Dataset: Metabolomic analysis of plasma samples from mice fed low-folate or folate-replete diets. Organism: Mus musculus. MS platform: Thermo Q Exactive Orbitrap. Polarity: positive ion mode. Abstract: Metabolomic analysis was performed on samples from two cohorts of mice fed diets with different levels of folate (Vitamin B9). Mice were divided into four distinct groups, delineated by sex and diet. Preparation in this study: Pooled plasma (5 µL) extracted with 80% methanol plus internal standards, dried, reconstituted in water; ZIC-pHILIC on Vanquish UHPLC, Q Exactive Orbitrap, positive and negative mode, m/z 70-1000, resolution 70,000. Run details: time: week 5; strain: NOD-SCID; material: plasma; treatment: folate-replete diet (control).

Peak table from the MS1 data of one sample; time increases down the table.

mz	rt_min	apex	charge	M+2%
361.087	8.94	5.9e5	-	-
641.496	8.94	4.8e5	-	-
165.081	8.94	3.6e5	-	-
93.045	8.94	3.3e5	-	-
115.050	8.94	2.9e5	-	-
747.911	8.96	6.5e5	-	-
221.018	8.96	4.7e5	-	-
87.079	8.96	4.3e5	-	-
257.999	8.96	4.0e5	-	-
72.055	8.96	3.8e5	-	-
791.151	8.96	3.3e5	-	-
327.141	8.96	2.1e5	-	-
468.141	8.98	4.0e5	-	-
445.164	8.98	3.8e5	-	-
918.195	8.98	2.9e5	-	-
136.048	8.98	2.7e5	-	-
803.350	9.00	5.9e5	-	-
968.472	9.00	4.6e5	-	-
822.961	9.00	3.8e5	-	-
111.055	9.00	3.3e5	-	-
327.008	9.00	2.9e5	-	-
156.086	9.02	3.0e5	-	-
813.683	9.02	2.8e5	-	-
970.366	9.02	2.8e5	-	-
318.129	9.04	5.7e5	-	-
968.695	9.04	5.1e5	-	-
114.055	9.04	2.9e5	-	-
573.053	9.04	2.8e5	-	-
970.476	9.04	2.5e5	-	-
81.045	9.04	2.0e5	-	-
458.167	9.06	6.4e5	-	-
710.920	9.06	4.8e5	-	-
744.679	9.06	4.6e5	-	-
374.092	9.06	3.2e5	-	-
186.106	9.06	2.9e5	-	-
784.008	9.06	2.2e5	-	-
162.076	9.06	2.1e5	-	-
665.224	9.06	1.8e5	-	-
873.566	9.08	6.2e5	-	-
822.803	9.08	5.3e5	-	-
